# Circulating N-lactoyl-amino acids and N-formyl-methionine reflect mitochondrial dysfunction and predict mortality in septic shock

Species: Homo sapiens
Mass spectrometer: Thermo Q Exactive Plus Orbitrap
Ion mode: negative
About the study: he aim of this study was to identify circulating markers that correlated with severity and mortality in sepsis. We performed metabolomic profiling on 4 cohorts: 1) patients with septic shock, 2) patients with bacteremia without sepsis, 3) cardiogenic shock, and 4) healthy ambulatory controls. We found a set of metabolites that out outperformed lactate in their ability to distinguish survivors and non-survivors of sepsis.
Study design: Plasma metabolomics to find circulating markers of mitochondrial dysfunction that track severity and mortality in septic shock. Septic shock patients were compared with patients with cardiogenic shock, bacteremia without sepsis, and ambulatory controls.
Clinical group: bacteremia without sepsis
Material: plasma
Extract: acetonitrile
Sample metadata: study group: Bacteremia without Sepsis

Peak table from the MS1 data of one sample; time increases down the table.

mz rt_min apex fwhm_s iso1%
519.040 6.92 4.7e4 16 -
114.936 6.92 4.2e4 5 -
84.029 6.92 3.9e4 12 -
281.249 6.92 3.2e4 36 -
111.009 6.94 7.4e5 17 -
335.048 6.94 4.3e5 31 -
357.029 6.94 2.3e5 40 12
687.068 6.94 8.5e4 17 21
439.033 6.94 7.9e4 53 -
102.064 6.94 6.5e4 290 -
247.058 6.94 6.0e4 10 -
563.183 6.94 5.9e4 6 -
527.023 6.94 4.0e4 13 -
731.032 6.94 3.7e4 17 -
213.078 6.94 3.4e4 14 -
148.041 6.94 3.1e4 54 -
671.102 6.94 3.0e4 10 -
133.014 6.96 8.4e5 65 6
433.015 6.96 3.0e5 23 16
293.135 6.96 1.7e5 11 -
137.036 6.96 9.0e4 64 -
299.156 6.96 8.1e4 11 -
152.986 6.96 8.0e4 5 -
503.162 6.96 8.0e4 6 -
261.073 6.96 5.4e4 20 -
709.050 6.96 5.2e4 12 -
470.971 6.96 4.8e4 18 -
256.236 6.96 3.4e4 111 -
341.109 6.96 3.2e4 6 -
658.068 6.96 3.1e4 21 -
294.994 6.98 7.9e4 17 -
191.027 6.98 7.6e4 18 -
344.013 6.98 7.5e4 16 -
291.254 6.98 6.9e4 10 -
343.967 6.98 3.8e4 15 -
360.105 6.98 3.6e4 5 -
160.911 6.98 3.3e4 29 -
100.010 6.98 3.1e4 31 -
115.004 7.02 9.5e4 55 -
141.023 7.02 6.4e4 23 -
140.012 7.02 4.4e4 62 -
152.047 7.02 3.8e4 129 -
191.039 7.02 3.7e4 21 -
248.023 7.02 3.4e4 18 -
377.002 7.02 3.3e4 11 -
240.871 7.02 3.0e4 22 -
143.916 7.04 1.4e5 53 -
313.172 7.04 1.3e5 6 -
448.990 7.04 1.2e5 22 -
299.025 7.04 9.1e4 17 -
411.043 7.04 8.2e4 66 -
253.032 7.04 7.9e4 24 -
373.003 7.04 6.4e4 63 -
200.945 7.04 6.1e4 66 -
300.004 7.04 5.2e4 19 -
473.008 7.04 4.8e4 21 -
112.012 7.04 4.6e4 19 -
160.025 7.04 4.4e4 16 -
244.113 7.04 3.6e4 324 -
465.991 7.04 3.0e4 27 -
307.152 7.06 2.0e5 12 14
122.025 7.06 9.6e4 85 -
163.025 7.06 4.6e4 135 -
240.007 7.06 3.9e4 17 -
190.931 7.06 3.0e4 18 -
260.999 7.08 1.6e5 29 -
174.041 7.08 1.2e5 37 -
151.985 7.08 5.4e4 18 -
300.991 7.08 4.2e4 27 -
173.057 7.08 3.5e4 21 -
273.891 7.08 3.4e4 37 -
195.034 7.08 3.0e4 63 -
320.062 7.10 2.8e5 5 15
120.012 7.10 1.9e5 20 -
165.041 7.10 1.4e5 150 -
302.052 7.10 8.9e4 5 -
203.068 7.10 8.4e4 28 -
144.976 7.10 4.2e4 76 -
296.038 7.13 1.8e5 20 -
112.041 7.13 7.8e4 69 -
455.007 7.13 7.4e4 65 -
425.999 7.13 6.8e4 34 -
211.028 7.13 4.4e4 87 -
116.960 7.13 3.4e4 73 -
358.976 7.13 2.9e4 42 -
349.089 7.15 3.5e4 5 -
74.007 7.17 2.9e4 14 -
240.015 7.17 2.9e4 18 -
221.060 7.19 2.6e5 14 11
722.709 7.19 2.1e5 11 78
202.120 7.19 3.9e4 11 -
733.699 7.21 4.7e4 9 67
700.713 7.21 4.2e4 9 84
194.104 7.25 4.9e5 13 9
177.041 7.25 5.0e4 203 -
141.012 7.27 4.0e4 52 -
230.080 7.27 3.1e4 18 -
146.046 7.32 2.7e5 136 -
197.055 7.32 5.6e4 111 -
142.996 7.34 7.4e4 74 -
368.976 7.34 4.3e4 52 -
141.023 7.34 3.9e4 41 -
302.147 7.36 5.6e4 6 -
328.985 7.38 1.0e5 59 -
286.974 7.38 9.7e4 60 -
410.988 7.38 4.1e4 60 -
100.986 7.40 2.5e5 78 -
344.959 7.40 5.3e4 54 -
260.125 7.44 5.9e4 9 -
82.954 7.44 4.3e4 63 -
352.946 7.44 3.3e4 58 -
274.141 7.47 6.6e4 12 -
302.948 7.47 5.4e4 57 -
216.919 7.47 3.1e4 65 -
246.981 7.49 2.7e5 63 -
114.980 7.49 5.4e4 67 -
164.978 7.49 4.3e4 70 -
215.033 7.49 3.3e4 58 -
116.973 7.51 4.7e4 55 -
665.216 7.53 6.9e4 8 -
201.136 7.57 2.3e5 12 9
220.945 7.57 1.1e5 60 -
270.943 7.60 4.7e4 54 -
181.010 7.66 5.5e5 67 5
182.032 7.66 4.1e5 224 6
204.971 7.66 1.8e5 63 -
380.935 7.66 8.5e4 48 -
182.989 7.66 5.6e4 63 -
141.013 7.66 3.3e4 30 -
278.987 7.66 3.2e4 59 -
476.989 7.66 2.9e4 61 -
262.955 7.68 1.0e5 59 -
167.021 7.70 1.2e5 60 -
263.013 7.70 1.2e5 63 -
204.913 7.70 4.7e4 52 -
345.015 7.73 6.0e4 57 -
183.016 7.73 5.9e4 58 -
260.976 7.79 2.9e5 50 -
304.940 7.79 3.1e4 49 -
462.939 7.81 3.2e4 44 -
136.962 7.81 2.9e4 44 -
216.929 7.83 1.6e5 40 -
200.955 7.83 7.3e4 52 -
360.935 7.83 3.6e4 32 -
402.917 7.83 3.3e4 45 -
342.979 7.83 3.1e4 47 -
238.911 7.83 3.0e4 46 -
314.906 7.86 5.5e4 31 -
276.950 7.86 5.5e4 44 -
196.984 7.86 4.9e4 56 -
180.952 7.86 4.3e4 55 -
336.888 7.86 4.2e4 36 -
282.958 7.88 2.8e5 52 -
223.020 7.88 1.5e5 67 -
210.932 7.88 1.1e5 49 -
118.952 7.88 6.6e4 54 -
446.965 7.88 4.8e4 45 -
198.918 7.88 4.6e4 39 -
278.932 7.88 4.5e4 36 -
310.903 7.88 4.4e4 23 -
313.931 7.88 3.7e4 40 -
342.896 7.88 3.3e4 41 -
178.973 7.90 6.2e5 48 2
174.947 7.90 2.8e5 36 -
208.935 7.90 2.5e5 51 -
298.932 7.90 1.7e5 44 -
364.961 7.90 1.3e5 48 -
272.884 7.90 1.2e5 36 -
200.987 7.90 1.1e5 44 -
305.023 7.90 7.0e4 59 -
252.925 7.90 5.7e4 31 -
320.914 7.90 5.1e4 41 -
433.026 7.90 5.0e4 49 -
286.912 7.90 4.6e4 31 -
256.951 7.90 3.8e4 29 -
209.934 7.90 3.1e4 46 -
292.892 7.90 2.9e4 27 -
198.984 7.92 3.3e4 26 -
234.914 7.94 3.2e4 30 -
213.086 7.98 1.4e5 7 -
187.120 7.98 7.4e4 10 -
375.067 8.01 1.7e5 15 -
359.093 8.01 6.9e4 9 -
419.114 8.01 6.1e4 12 -
413.023 8.01 6.1e4 24 -
397.048 8.01 5.7e4 7 -
479.052 8.01 3.0e4 6 -
293.064 8.03 5.4e5 21 -
305.048 8.03 3.7e5 28 -
277.090 8.03 2.5e5 18 -
337.111 8.03 2.1e5 17 12
107.046 8.03 1.4e5 77 -
391.041 8.03 1.0e5 23 -
171.075 8.03 7.5e4 26 -
238.094 8.03 6.1e4 241 -
309.037 8.03 5.9e4 21 -
144.067 8.03 4.6e4 235 -
285.155 8.03 4.3e4 10 -
353.085 8.03 4.0e4 12 -
202.120 8.03 3.9e4 15 -
198.991 8.03 3.4e4 37 -
565.153 8.03 3.3e4 13 -
235.079 8.03 3.3e4 26 -
473.183 8.03 3.2e4 13 -
195.086 8.05 4.5e5 18 7
327.176 8.05 2.1e5 10 12
451.201 8.05 1.9e5 13 -
467.175 8.05 1.6e5 13 -
489.157 8.05 1.2e5 14 17
173.097 8.05 1.0e5 13 -
391.180 8.05 6.0e4 13 -
299.074 8.05 5.6e4 21 -
311.146 8.05 5.2e4 14 -
317.084 8.05 4.8e4 14 -
173.114 8.05 4.4e4 10 -
173.029 8.05 3.7e4 11 -
306.047 8.05 3.6e4 27 -
317.166 8.05 3.1e4 12 -
347.216 8.07 5.6e5 11 12
521.328 8.07 3.6e5 10 22
174.102 8.07 2.1e5 13 -
156.078 8.07 1.8e5 13 9
104.036 8.07 9.8e4 86 -
178.060 8.07 9.1e4 14 -
132.080 8.07 8.1e4 17 -
619.306 8.07 7.9e4 11 -
131.077 8.07 7.4e4 8 -
216.135 8.07 7.0e4 13 -
641.287 8.07 5.0e4 11 -
211.060 8.07 4.7e4 17 -
663.269 8.07 4.1e4 8 -
717.423 8.07 2.9e4 6 -
565.292 8.09 1.2e5 11 18
231.063 8.09 7.1e4 19 -
258.082 8.09 5.9e4 12 -
695.440 8.09 5.0e4 7 -
409.180 8.09 3.6e4 12 -
268.130 8.09 3.3e4 21 -
94.981 8.11 6.9e5 70 -
271.082 8.11 4.0e5 18 8
385.172 8.11 1.0e5 12 -
543.310 8.11 8.3e4 10 -
189.125 8.11 6.6e4 11 -
209.081 8.11 4.5e4 14 -
557.305 8.11 4.1e4 8 -
221.031 8.11 3.9e4 32 -
383.193 8.11 3.9e4 12 -
294.067 8.11 3.6e4 19 -
84.009 8.11 3.0e4 161 -
118.051 8.13 1.6e5 32 -
445.193 8.13 1.3e5 12 16
186.077 8.13 5.7e4 38 -
95.981 8.13 4.0e4 235 -
127.051 8.13 3.9e4 34 -
341.192 8.15 3.9e5 12 14
293.176 8.15 1.9e5 233 -
155.046 8.15 1.0e5 102 -
241.086 8.15 6.3e4 13 -
173.095 8.15 6.0e4 17 -
452.205 8.15 3.5e4 14 -
667.434 8.15 3.4e4 7 -
357.166 8.15 3.4e4 11 -
537.286 8.15 3.3e4 10 -
509.159 8.15 3.2e4 23 -
159.114 8.17 6.1e5 8 6
91.030 8.17 2.4e5 121 -
193.035 8.17 5.6e4 105 -
114.936 8.17 5.5e4 283 -
175.072 8.17 4.9e4 32 -
123.902 8.17 4.8e4 215 -
487.178 8.17 4.4e4 19 -
241.120 8.17 3.1e4 19 -
185.091 8.19 2.3e5 15 -
313.186 8.19 2.2e5 15 16
313.090 8.19 2.1e5 15 -
331.100 8.19 1.0e5 15 -
423.195 8.19 1.0e5 12 -
461.152 8.19 8.0e4 13 -
321.060 8.19 7.9e4 16 -
361.111 8.19 7.4e4 13 -
243.075 8.19 6.1e4 17 -
439.169 8.19 3.4e4 11 -
379.031 8.19 3.3e4 16 -
120.020 8.19 3.3e4 47 -
147.041 8.19 3.1e4 28 -
363.174 8.19 3.0e4 11 -
184.995 8.19 3.0e4 34 -
265.057 8.21 2.8e5 21 -
227.102 8.21 2.5e5 28 9
325.162 8.21 1.2e5 13 -
299.170 8.21 1.2e5 22 -
320.063 8.21 1.2e5 17 -
331.182 8.21 6.7e4 13 -
229.081 8.21 6.5e4 17 -
397.040 8.21 5.4e4 17 -
115.921 8.21 4.5e4 19 -
230.076 8.21 4.5e4 16 -
178.072 8.21 4.4e4 29 -
281.031 8.21 4.1e4 18 -
247.166 8.21 4.1e4 10 -
343.100 8.21 4.0e4 12 -
145.041 8.21 3.8e4 7 -
242.985 8.21 3.7e4 244 -
147.947 8.21 3.2e4 260 -
190.074 8.21 3.0e4 34 -
433.145 8.21 3.0e4 12 -
203.057 8.25 3.7e4 23 -
258.182 8.25 3.2e4 7 -
267.094 8.27 9.6e4 18 -
385.017 8.27 5.6e4 18 -
309.105 8.27 5.3e4 17 -
398.124 8.27 2.9e4 24 -
161.093 8.31 1.0e5 20 -
347.060 8.31 9.0e4 20 -
251.042 8.31 7.5e4 39 -
294.179 8.33 4.0e4 110 -
369.042 8.33 3.5e4 17 -
278.001 8.41 3.9e4 111 -
216.929 8.43 1.7e5 273 -
139.026 8.43 4.8e4 118 -
118.942 8.49 3.3e4 48 -
234.921 8.49 3.1e4 43 -
220.945 8.54 6.7e4 182 -
198.918 8.54 4.8e4 259 -
191.011 8.58 3.4e4 32 -
173.130 8.60 6.1e4 11 -
180.952 8.64 3.3e4 85 -
204.971 8.66 1.1e5 188 -
357.029 8.66 4.9e4 196 -
276.950 8.66 4.8e4 243 -
200.955 8.70 6.0e4 206 -
191.011 8.70 4.6e4 19 -
455.007 8.70 3.4e4 201 -
164.978 8.70 2.9e4 91 -
314.906 8.75 5.2e4 240 -
78.959 8.77 6.7e5 146 -
136.033 8.77 6.1e5 100 -
191.027 8.83 4.6e4 88 -
625.971 8.85 2.9e4 83 -
165.019 8.87 5.7e4 369 -
143.916 8.96 1.0e5 90 -
508.001 8.96 8.2e4 61 -
176.936 8.96 5.9e4 296 -
293.088 8.96 4.7e4 65 -
590.005 8.96 4.2e4 56 -
88.988 9.00 3.8e5 32 -
190.036 9.00 3.5e5 69 -
344.017 9.00 1.2e5 56 -
300.005 9.00 7.0e4 56 -
561.931 9.00 4.8e4 71 -
166.015 9.00 4.1e4 75 -
344.013 9.02 9.5e4 47 -
485.936 9.02 8.9e4 61 -
567.939 9.02 4.7e4 68 -
543.968 9.02 4.3e4 75 -
299.025 9.04 4.2e4 47 -
463.954 9.06 2.2e5 69 -
288.950 9.08 3.0e4 78 -
116.983 9.08 2.9e4 100 -
103.921 9.11 3.4e4 52 -
504.012 9.13 3.2e4 55 -
88.988 9.17 3.7e5 59 -
343.979 9.17 1.3e5 46 -
191.013 9.17 5.3e4 41 -
343.967 9.17 4.6e4 48 -
111.009 9.19 4.7e5 107 -
292.087 9.19 2.8e5 64 -
425.999 9.19 2.3e5 61 -
461.965 9.19 1.0e5 59 19
273.891 9.19 9.7e4 56 -
294.994 9.19 7.3e4 51 -
465.991 9.19 6.1e4 57 -
710.980 9.19 5.8e4 39 -
688.997 9.19 5.0e4 43 -
86.001 9.19 3.5e4 48 -
190.018 9.19 3.1e4 65 -
395.013 9.19 3.0e4 53 -
91.030 9.21 2.2e5 50 -
200.986 9.21 2.0e5 120 -
343.974 9.21 1.3e5 51 -
193.024 9.21 1.2e5 97 -
583.913 9.21 5.5e4 69 -
344.207 9.21 3.4e4 17 -
118.999 9.21 3.3e4 97 -
605.896 9.23 3.2e4 64 -
255.881 9.23 3.0e4 101 -
346.000 9.25 3.6e5 56 -
377.002 9.25 2.9e4 53 -
427.001 9.27 3.6e4 42 -
116.929 9.32 7.9e5 82 -
105.047 9.45 6.2e4 445 -
262.955 9.49 9.0e4 211 -
198.984 9.49 4.7e4 231 -
232.902 9.51 3.0e4 237 -
78.959 9.60 5.8e5 40 -
302.948 9.62 3.1e4 181 -
194.947 9.77 1.3e5 320 -
91.030 9.90 2.0e5 38 -
178.973 9.94 6.4e5 283 -
320.914 9.96 3.4e4 229 -
